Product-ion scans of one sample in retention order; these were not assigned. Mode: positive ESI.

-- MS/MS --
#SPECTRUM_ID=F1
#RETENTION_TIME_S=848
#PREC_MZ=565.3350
Product m/z, Height (%)
90.0816, 2
123.0375, 3
131.0704, 2
135.0783, 2
155.1086, 2
169.0512, 2
206.0494, 2
221.0800, 2
229.0497, 3
272.1165, 2
275.1609, 2
281.1346, 2
282.2786, 9
283.2817, 6
310.3103, 18
311.3039, 3
319.1477, 2
327.3307, 2
331.1347, 5
337.1691, 3
395.2148, 2
421.2868, 2
493.2421, 6
527.1252, 2
539.4838, 2
563.3371, 5
563.4210, 2
565.3340, 100

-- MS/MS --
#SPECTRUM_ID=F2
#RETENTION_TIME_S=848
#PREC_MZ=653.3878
Product m/z, Height (%)
87.0482, 2
126.0288, 2
132.9793, 2
137.0586, 4
155.0661, 2
195.1468, 2
213.1078, 3
247.1048, 2
261.2025, 2
264.2685, 5
279.1572, 2
293.0279, 2
297.1779, 2
309.0927, 2
313.1666, 2
337.8972, 2
339.1793, 2
370.9922, 2
376.7420, 2
403.1843, 3
419.1817, 3
424.3836, 2
467.2286, 2
587.5586, 2
633.6407, 3
649.6437, 2
651.3765, 4
653.3879, 100

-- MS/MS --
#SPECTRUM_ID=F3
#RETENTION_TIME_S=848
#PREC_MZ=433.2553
Product m/z, Height (%)
99.0443, 8
121.1014, 11
123.0381, 11
125.0006, 9
131.0076, 11
133.0618, 11
154.8769, 8
169.0038, 8
175.0388, 10
193.0836, 16
209.0793, 14
213.1120, 12
215.1280, 8
215.1461, 10
229.0356, 11
234.1613, 8
267.1311, 9
272.8684, 9
277.0252, 8
295.1141, 8
310.9608, 8
317.0270, 8
321.0619, 8
337.1667, 12
357.1222, 8
375.2124, 11
431.3841, 15
433.2560, 100

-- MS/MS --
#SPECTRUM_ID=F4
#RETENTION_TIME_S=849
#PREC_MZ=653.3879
Product m/z, Height (%)
85.0993, 1
101.0713, 1
111.0797, 3
128.0822, 1
137.0166, 2
143.0114, 1
183.1387, 1
184.0726, 3
205.0192, 1
226.1938, 2
227.1276, 2
264.2663, 3
271.1141, 4
281.2422, 1
282.2826, 2
341.1534, 2
373.2056, 2
401.1776, 1
403.1828, 2
421.2159, 2
468.9228, 2
607.3794, 2
617.4301, 2
623.8948, 2
634.4355, 1
650.3990, 2
651.5321, 1
653.3865, 100

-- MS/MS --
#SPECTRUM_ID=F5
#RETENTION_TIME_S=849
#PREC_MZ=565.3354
Product m/z, Height (%)
111.0824, 2
121.1004, 2
131.0691, 2
137.0592, 2
137.0934, 3
151.0850, 2
152.0840, 3
195.0962, 2
197.0797, 3
199.0592, 2
218.0753, 2
221.7933, 2
243.1251, 2
251.0851, 2
281.2953, 2
282.2799, 18
283.2765, 3
299.3048, 4
300.2791, 2
309.3305, 4
310.3095, 17
311.3099, 4
319.2285, 2
347.1684, 3
404.9350, 3
517.4276, 2
525.2861, 2
565.3351, 100

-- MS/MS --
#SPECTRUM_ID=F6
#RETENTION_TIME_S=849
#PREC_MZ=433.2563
Product m/z, Height (%)
99.0928, 7
104.1115, 7
113.0587, 6
148.0729, 6
149.0954, 6
167.0666, 6
169.0176, 6
179.1002, 8
181.1626, 8
183.0628, 6
184.0687, 13
185.0299, 6
191.0000, 6
209.0839, 10
229.0333, 7
233.1079, 7
247.1382, 6
249.0358, 6
262.2600, 8
321.1665, 6
324.0337, 7
328.7951, 7
371.7412, 7
389.7661, 6
407.2896, 6
410.2575, 6
431.3688, 10
433.2587, 100

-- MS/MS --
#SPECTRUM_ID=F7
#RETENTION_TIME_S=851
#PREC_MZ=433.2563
Product m/z, Height (%)
80.9452, 5
121.0635, 5
122.9732, 6
133.9746, 5
143.9808, 5
149.9718, 5
166.0935, 5
172.9462, 5
177.0954, 5
178.1348, 5
184.0731, 5
184.8893, 7
189.0105, 5
195.0762, 5
210.9807, 5
223.0246, 5
225.1084, 6
268.7784, 5
305.2058, 6
315.0959, 6
347.2074, 7
375.2166, 6
414.2960, 7
423.2023, 11
430.3674, 6
431.2876, 6
431.3913, 6
433.2556, 100

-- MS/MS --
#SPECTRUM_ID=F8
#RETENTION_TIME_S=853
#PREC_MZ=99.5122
Product m/z, Height (%)
79.9963, 21
88.0048, 26
89.0023, 34
97.0093, 100
98.0074, 5

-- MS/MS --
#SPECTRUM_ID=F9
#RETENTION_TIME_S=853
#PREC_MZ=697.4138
Product m/z, Height (%)
86.0951, 1
117.0728, 1
117.0947, 1
124.9999, 12
166.0598, 2
181.0806, 1
184.0736, 100
185.0782, 1
186.0746, 1
190.9047, 2
210.0709, 1
214.0841, 1
225.0450, 1
264.2712, 2
271.1213, 2
403.1922, 2
417.3174, 1
695.4294, 1
697.4174, 51

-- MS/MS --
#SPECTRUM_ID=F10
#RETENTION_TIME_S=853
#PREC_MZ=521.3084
Product m/z, Height (%)
114.0592, 4
126.0983, 3
141.1633, 3
157.0839, 3
170.0564, 2
177.0883, 3
183.0696, 3
184.0745, 7
190.9017, 7
191.0904, 3
193.0886, 4
219.1679, 4
275.1213, 3
279.1197, 3
293.9237, 3
295.1508, 3
299.0496, 3
327.1386, 3
351.8838, 3
353.8173, 3
397.8699, 3
407.2070, 3
482.2220, 3
518.3066, 3
518.3850, 5
519.2239, 3
519.3002, 4
521.3076, 100

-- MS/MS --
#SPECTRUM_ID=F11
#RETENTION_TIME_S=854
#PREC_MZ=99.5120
Product m/z, Height (%)
78.9987, 8
80.0006, 12
82.9384, 7
84.9460, 17
88.0035, 82
97.0102, 100
97.0776, 15
98.0062, 33

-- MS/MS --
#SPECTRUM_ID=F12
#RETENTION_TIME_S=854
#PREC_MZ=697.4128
Product m/z, Height (%)
86.0969, 2
109.1021, 1
124.9986, 12
143.0110, 1
165.0563, 1
166.0583, 1
170.0918, 1
175.1378, 1
175.9933, 1
180.1032, 2
184.0733, 100
190.9046, 3
264.2634, 2
266.2917, 1
295.1496, 1
315.1811, 1
327.1591, 2
331.1370, 1
353.0435, 1
359.0119, 1
373.1023, 1
405.2803, 1
417.0195, 1
419.1801, 1
477.2640, 1
695.3020, 1
695.5406, 1
697.4142, 64

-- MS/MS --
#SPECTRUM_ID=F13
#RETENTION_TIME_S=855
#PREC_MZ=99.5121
Product m/z, Height (%)
78.9979, 10
87.9661, 8
88.0032, 100
88.0595, 7
88.1096, 10
89.0021, 9
97.0079, 64

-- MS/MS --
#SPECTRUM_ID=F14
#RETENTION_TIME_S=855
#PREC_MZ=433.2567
Product m/z, Height (%)
78.9842, 6
121.0594, 5
125.0958, 5
135.0774, 5
153.9951, 6
167.0074, 10
167.0508, 6
177.0252, 5
177.1022, 9
181.0833, 14
183.0634, 8
183.9944, 7
184.0747, 29
185.0795, 6
191.1400, 6
192.8989, 5
205.0260, 8
210.0732, 7
221.0729, 6
228.9202, 7
233.1560, 5
239.0610, 5
264.2707, 5
310.3321, 5
317.1387, 7
431.2321, 6
431.3478, 10
433.2595, 100

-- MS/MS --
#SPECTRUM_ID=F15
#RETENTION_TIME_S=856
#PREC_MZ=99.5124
Product m/z, Height (%)
78.9990, 18
88.0043, 71
89.0036, 18
92.9990, 18
97.0100, 100
98.0066, 26

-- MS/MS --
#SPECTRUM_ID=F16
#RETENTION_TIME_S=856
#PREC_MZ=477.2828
Product m/z, Height (%)
113.0594, 3
123.0395, 4
139.0375, 3
177.0879, 4
186.9073, 3
193.9615, 3
209.0770, 4
225.0328, 3
254.1118, 3
295.1533, 3
300.8910, 3
305.1986, 3
307.0897, 3
309.2021, 3
319.1515, 4
320.9299, 3
352.1778, 3
367.1729, 3
386.2869, 3
402.2175, 3
417.2664, 3
431.3408, 3
461.4068, 3
475.2243, 5
475.2506, 6
475.3127, 4
475.4254, 3
477.2824, 100

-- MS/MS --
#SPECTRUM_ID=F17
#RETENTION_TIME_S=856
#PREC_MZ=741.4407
Product m/z, Height (%)
86.0974, 3
105.0686, 4
111.0816, 3
123.0392, 3
124.9991, 9
167.0526, 4
184.0728, 83
186.0249, 3
193.0844, 3
195.1042, 3
233.0411, 3
239.0880, 3
271.1441, 5
293.1786, 3
331.1405, 3
373.1966, 3
429.3748, 3
447.2209, 3
491.1947, 3
507.2252, 3
601.5231, 9
602.5209, 4
633.4417, 3
686.4227, 3
698.4738, 3
725.5443, 4
738.4839, 3
741.4432, 100

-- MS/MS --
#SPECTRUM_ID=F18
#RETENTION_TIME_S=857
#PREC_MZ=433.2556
Product m/z, Height (%)
118.0818, 10
119.0829, 8
167.0047, 8
168.0412, 7
172.0154, 10
178.0934, 7
178.1730, 12
184.0786, 9
190.9030, 8
195.0852, 8
197.0766, 7
208.9134, 7
249.1042, 7
259.2001, 9
269.1458, 8
335.2195, 8
339.1494, 6
373.2352, 7
375.2019, 6
387.2465, 7
408.7849, 8
419.1599, 7
419.1969, 8
430.3788, 7
431.1092, 7
431.2838, 12
431.3566, 15
433.2558, 100

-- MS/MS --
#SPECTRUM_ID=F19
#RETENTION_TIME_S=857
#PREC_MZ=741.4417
Product m/z, Height (%)
120.9660, 2
121.1071, 2
123.0400, 5
124.9995, 3
164.0096, 3
165.0913, 4
167.0302, 2
180.1513, 2
183.0620, 5
184.0734, 56
185.0814, 3
209.1180, 2
221.1548, 3
240.8841, 3
263.1721, 2
265.2522, 2
280.2825, 2
312.8744, 2
316.1484, 3
523.1844, 3
599.5096, 3
601.5167, 11
603.5122, 3
629.3176, 3
658.6171, 2
669.3242, 2
739.4717, 2
741.4409, 100

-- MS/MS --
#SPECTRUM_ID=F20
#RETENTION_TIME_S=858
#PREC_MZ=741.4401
Product m/z, Height (%)
109.1006, 3
124.9983, 2
164.0042, 2
170.0513, 2
181.0841, 2
183.0636, 2
183.1000, 3
184.0029, 2
184.0735, 56
185.0756, 2
199.0936, 2
217.1118, 2
259.1060, 3
291.1635, 2
381.1180, 2
382.9074, 2
497.2434, 2
575.4390, 2
601.5176, 12
602.5117, 2
669.3342, 2
681.6028, 2
738.4992, 3
738.5384, 3
738.5823, 2
738.7863, 2
739.5120, 3
741.4401, 100

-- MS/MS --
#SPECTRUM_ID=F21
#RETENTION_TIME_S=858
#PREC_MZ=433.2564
Product m/z, Height (%)
81.0327, 6
95.0786, 7
99.0453, 7
123.0516, 6
124.9994, 18
145.0426, 6
154.1346, 7
166.0908, 7
169.0946, 7
184.8789, 6
188.0726, 8
188.9084, 7
190.9030, 7
198.8515, 6
209.0819, 6
211.0063, 6
215.0174, 7
223.0896, 7
235.1593, 6
241.1374, 7
247.1048, 7
262.7769, 6
279.1191, 18
293.1413, 6
337.1577, 8
390.2033, 7
391.3588, 8
433.2592, 100

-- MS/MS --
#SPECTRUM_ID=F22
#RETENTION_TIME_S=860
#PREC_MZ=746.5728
Product m/z, Height (%)
123.0421, 4
124.9990, 6
146.9818, 4
164.0094, 6
184.0737, 100
185.0770, 11
197.0814, 4
361.2669, 4
390.2788, 5
413.0974, 4
465.2768, 4
547.2559, 4
601.5203, 8
602.5208, 8
609.5298, 15
727.6562, 4
742.0280, 4
742.4373, 6
742.5743, 7
743.3774, 4
743.4399, 14
743.5251, 5
743.5657, 10
743.6118, 8
744.4516, 8
744.4993, 6
744.5663, 5
746.5705, 11

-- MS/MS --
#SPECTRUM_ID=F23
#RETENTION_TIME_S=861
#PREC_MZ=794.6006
Product m/z, Height (%)
86.0996, 3
91.0541, 3
99.1169, 2
125.0000, 10
146.9830, 5
181.0662, 2
184.0733, 100
185.0771, 7
186.0816, 4
201.0470, 3
214.0317, 2
233.1738, 3
249.1727, 2
363.1351, 2
411.2126, 2
426.9358, 3
464.2032, 3
532.5335, 3
542.4799, 4
666.4541, 3
725.5549, 3
732.4502, 2
737.4961, 2
788.6845, 3
790.5700, 7
791.5660, 4
792.5968, 7
794.5946, 14

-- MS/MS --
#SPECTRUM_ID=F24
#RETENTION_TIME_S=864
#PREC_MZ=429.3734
Product m/z, Height (%)
80.0245, 17
84.0798, 18
86.0974, 16
118.0873, 12
124.0445, 19
124.9969, 12
136.0825, 14
159.1116, 18
164.1156, 15
167.0154, 13
181.0486, 12
186.0800, 12
190.1377, 14
197.0811, 15
227.1331, 13
233.1151, 17
267.1046, 12
334.2935, 13
337.1609, 16
361.1621, 21
369.1902, 21
383.7714, 14
388.7553, 13
411.3657, 24
420.7460, 15
427.2258, 54
427.2996, 58
429.3751, 100

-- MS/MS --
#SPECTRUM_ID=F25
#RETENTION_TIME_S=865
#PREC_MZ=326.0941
Product m/z, Height (%)
93.0718, 11
98.9579, 10
128.9655, 12
135.0442, 10
171.9996, 11
174.8634, 13
206.1236, 10
216.8904, 15
220.8666, 18
222.8643, 20
233.8994, 40
238.8802, 30
241.0737, 11
242.8710, 10
243.8157, 10
243.8818, 28
245.8766, 23
261.8928, 100
263.8921, 25
268.1277, 11
273.0331, 11
279.0911, 11
279.9073, 50
281.9250, 11
284.9121, 28
286.9148, 10
296.0490, 20
311.0766, 22

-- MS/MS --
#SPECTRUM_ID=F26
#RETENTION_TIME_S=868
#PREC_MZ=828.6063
Product m/z, Height (%)
86.0967, 8
98.9852, 2
122.1083, 2
124.9993, 7
128.0801, 1
146.9824, 6
147.1178, 2
184.0730, 100
185.0746, 4
290.9298, 1
305.9812, 8
306.9787, 3
307.9804, 2
314.1650, 1
644.5314, 2
645.4849, 5
646.5013, 2
649.4825, 1
769.4797, 4
773.4940, 2
808.5850, 18
809.5873, 12
810.6147, 7
811.5927, 4
825.4050, 2
825.4864, 8
826.4882, 5
826.5911, 3

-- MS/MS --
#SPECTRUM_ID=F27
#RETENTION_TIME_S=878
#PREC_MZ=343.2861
Product m/z, Height (%)
90.9756, 11
95.0136, 6
95.0849, 11
119.8349, 10
125.0018, 9
148.9321, 10
176.9885, 14
184.0708, 100
193.1272, 8
202.8929, 6
216.9254, 9
236.2382, 7
238.0445, 6
249.1053, 6
264.2643, 43
265.2763, 28
266.2749, 9
280.9072, 9
281.0542, 11
309.1035, 10
315.0488, 10
315.2377, 12
326.7145, 7
327.2818, 9
327.8194, 8
341.1223, 8
341.2455, 9
341.3639, 8

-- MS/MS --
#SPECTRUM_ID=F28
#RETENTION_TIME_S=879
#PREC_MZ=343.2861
Product m/z, Height (%)
81.0676, 11
85.0995, 10
86.0975, 12
95.0843, 8
101.0701, 24
110.0496, 8
117.9594, 10
133.0917, 14
149.1331, 11
167.0003, 8
184.0734, 100
188.0894, 8
203.0528, 14
205.1323, 11
210.1286, 12
233.9017, 11
239.2384, 13
246.1962, 8
264.2695, 46
265.2715, 11
266.2330, 10
267.1390, 10
282.0714, 9
283.2755, 17
285.0388, 14
294.0371, 9
296.3283, 14
341.1674, 15

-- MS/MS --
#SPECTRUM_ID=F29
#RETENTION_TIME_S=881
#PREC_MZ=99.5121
Product m/z, Height (%)
78.9989, 16
79.9968, 2
83.9973, 5
88.0041, 61
89.0014, 12
92.9994, 2
97.0098, 100
98.0060, 23

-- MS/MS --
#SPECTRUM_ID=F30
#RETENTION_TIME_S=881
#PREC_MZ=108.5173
Product m/z, Height (%)
88.0040, 99
93.0026, 35
97.0098, 100
98.0094, 45
100.0101, 14
101.0111, 20
106.0159, 62

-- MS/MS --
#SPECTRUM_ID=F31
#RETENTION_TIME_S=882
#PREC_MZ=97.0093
Product m/z, Height (%)
75.9240, 8
78.9335, 10
78.9931, 12
88.0021, 43
97.0100, 100

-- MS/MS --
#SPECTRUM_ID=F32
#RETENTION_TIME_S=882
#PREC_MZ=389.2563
Product m/z, Height (%)
90.9778, 29
121.9521, 15
148.9714, 16
160.8678, 14
167.0360, 16
173.1274, 15
181.0147, 14
184.0768, 100
198.0426, 18
208.8755, 14
216.8048, 19
232.8688, 14
247.0287, 16
268.7960, 16
270.8690, 25
279.8589, 14
284.0492, 14
286.8798, 14
302.8015, 19
327.9128, 17
343.9804, 17
349.3752, 17
358.2336, 23
365.9258, 17
369.0156, 24
375.8759, 14
380.2478, 28
389.2529, 28

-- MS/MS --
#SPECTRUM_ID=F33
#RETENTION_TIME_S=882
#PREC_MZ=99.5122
Product m/z, Height (%)
78.9988, 18
79.9965, 5
83.9967, 6
88.0041, 61
89.0023, 16
93.0014, 3
97.0095, 100
98.0062, 25

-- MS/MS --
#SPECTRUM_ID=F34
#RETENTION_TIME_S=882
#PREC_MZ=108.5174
Product m/z, Height (%)
78.9991, 9
79.9384, 3
83.9968, 8
87.0048, 9
88.0046, 53
90.0879, 2
91.9891, 5
93.0032, 7
93.9560, 3
95.8832, 2
96.0106, 5
97.0093, 100
97.9491, 4
98.0131, 44
98.9611, 3
105.9509, 7
105.9735, 3
106.0140, 34
106.0695, 6
106.0890, 1
107.0157, 9

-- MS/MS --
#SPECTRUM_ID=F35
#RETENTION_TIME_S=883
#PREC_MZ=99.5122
Product m/z, Height (%)
78.9990, 15
79.9959, 4
83.9965, 5
88.0043, 69
89.0021, 11
93.0011, 3
97.0097, 100
98.0068, 22

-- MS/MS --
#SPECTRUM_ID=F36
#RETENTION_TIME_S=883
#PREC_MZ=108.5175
Product m/z, Height (%)
75.9457, 3
78.9978, 29
79.9367, 4
80.9401, 6
84.0003, 21
87.0032, 50
87.9281, 3
88.0023, 61
89.9015, 5
90.8975, 5
91.9400, 12
93.0030, 13
93.9992, 5
96.0097, 19
97.0091, 100
98.0125, 77
98.1020, 6
99.0161, 9
100.0140, 8
105.0153, 6
105.9916, 7
106.0161, 62
107.0167, 11

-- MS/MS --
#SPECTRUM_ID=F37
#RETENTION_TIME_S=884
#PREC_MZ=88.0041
Product m/z, Height (%)
74.9990, 5
76.9313, 17
77.9989, 12
79.0000, 15
84.0023, 12
85.0062, 5
86.0054, 7
88.0041, 100

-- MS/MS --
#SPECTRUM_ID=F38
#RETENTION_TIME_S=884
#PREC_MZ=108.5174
Product m/z, Height (%)
77.9983, 8
78.9983, 7
83.9958, 7
85.0233, 3
87.0034, 66
88.0045, 52
88.0211, 7
88.0505, 3
89.0036, 10
89.1040, 4
91.0108, 3
95.0130, 4
96.0097, 61
97.0093, 63
98.0128, 100
100.0124, 6
101.0128, 3
105.0162, 4
106.0148, 68

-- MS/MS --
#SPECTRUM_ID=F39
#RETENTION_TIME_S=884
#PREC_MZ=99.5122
Product m/z, Height (%)
76.9315, 1
78.9988, 18
79.9957, 2
83.9965, 2
84.9478, 1
84.9941, 1
85.0241, 1
88.0040, 51
89.0019, 13
92.9482, 1
93.0010, 2
93.9974, 1
96.0096, 2
97.0097, 100
98.0077, 22

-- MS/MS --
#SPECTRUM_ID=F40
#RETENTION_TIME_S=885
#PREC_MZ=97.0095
Product m/z, Height (%)
78.0021, 12
83.9983, 17
87.0045, 100
94.0108, 16

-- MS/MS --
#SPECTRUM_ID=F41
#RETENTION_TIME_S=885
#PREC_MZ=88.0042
Product m/z, Height (%)
77.9985, 20
79.0000, 61
86.0046, 53
88.0054, 100

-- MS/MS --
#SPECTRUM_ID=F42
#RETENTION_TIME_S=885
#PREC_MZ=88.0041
Product m/z, Height (%)
75.9246, 12
76.0195, 22
77.9986, 55
83.9998, 21
84.9426, 37
88.0049, 100

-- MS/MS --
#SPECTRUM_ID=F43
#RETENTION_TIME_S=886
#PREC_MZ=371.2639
Product m/z, Height (%)
86.0972, 9
116.9588, 8
118.9204, 10
124.0871, 12
135.1191, 6
136.9338, 7
160.9623, 9
162.9475, 14
180.9569, 15
184.0742, 15
192.9097, 6
198.9700, 19
202.1082, 7
215.0271, 8
216.9795, 6
228.8429, 9
228.8828, 7
239.8252, 8
243.8946, 6
249.3077, 6
258.0337, 12
260.1516, 7
264.2667, 24
271.9000, 7
284.1837, 6
316.8853, 7
363.2626, 10
371.2640, 100

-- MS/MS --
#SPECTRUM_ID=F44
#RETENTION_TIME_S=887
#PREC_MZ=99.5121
Product m/z, Height (%)
76.0172, 2
77.9986, 6
78.9987, 18
79.0199, 1
82.9969, 3
85.0224, 5
87.0036, 48
88.0041, 63
89.0020, 15
90.9500, 2
92.9996, 2
93.9965, 2
96.0092, 35
97.0096, 100
98.0079, 32

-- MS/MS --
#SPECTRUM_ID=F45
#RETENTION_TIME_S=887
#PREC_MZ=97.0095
Product m/z, Height (%)
75.0099, 5
77.9984, 15
82.9962, 14
85.0228, 5
86.0055, 10
86.9303, 6
86.9767, 4
87.0044, 100
92.9450, 3
95.0137, 6
97.0097, 20

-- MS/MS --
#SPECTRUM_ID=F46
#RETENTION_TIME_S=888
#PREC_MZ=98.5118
Product m/z, Height (%)
77.0130, 1
77.9988, 21
78.9995, 4
79.9943, 1
82.0132, 2
82.9952, 1
83.9978, 2
85.0245, 3
86.0065, 2
87.0039, 100
87.0266, 2
88.0044, 15
90.9461, 2
95.0110, 3
96.0093, 60
97.0093, 23

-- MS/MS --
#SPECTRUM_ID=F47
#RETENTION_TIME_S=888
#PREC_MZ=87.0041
Product m/z, Height (%)
76.9996, 20
87.0024, 100

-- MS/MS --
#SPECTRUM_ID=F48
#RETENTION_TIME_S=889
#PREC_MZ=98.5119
Product m/z, Height (%)
76.0188, 1
77.0022, 2
77.9991, 9
82.9965, 7
86.9819, 1
87.0039, 100
88.0047, 7
89.0032, 2
90.9477, 2
93.0022, 2
96.0093, 62
97.0091, 9

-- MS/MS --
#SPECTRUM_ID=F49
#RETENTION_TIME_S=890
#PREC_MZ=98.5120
Product m/z, Height (%)
77.9983, 10
79.0195, 1
82.9973, 6
85.0226, 2
86.0058, 4
87.0039, 100
88.0048, 6
90.9487, 2
94.0317, 1
95.0113, 2
96.0091, 93
97.0095, 10

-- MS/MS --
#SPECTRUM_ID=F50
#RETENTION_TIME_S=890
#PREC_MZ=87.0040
Product m/z, Height (%)
74.9728, 4
77.9978, 7
82.9954, 9
87.0031, 100

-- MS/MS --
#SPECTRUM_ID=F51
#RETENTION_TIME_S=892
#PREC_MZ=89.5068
Product m/z, Height (%)
77.9988, 18
79.0189, 1
82.9963, 3
86.0070, 2
87.0039, 100
88.0037, 1

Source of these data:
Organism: Homo sapiens
Instrument: maXis 4G
Preparation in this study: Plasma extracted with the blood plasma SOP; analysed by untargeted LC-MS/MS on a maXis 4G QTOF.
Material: blood plasma
Clinical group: healthy
Title: Nobel twin study blood plasma
Tags: blood, serum, twins, NAFLD, Cirrhosis
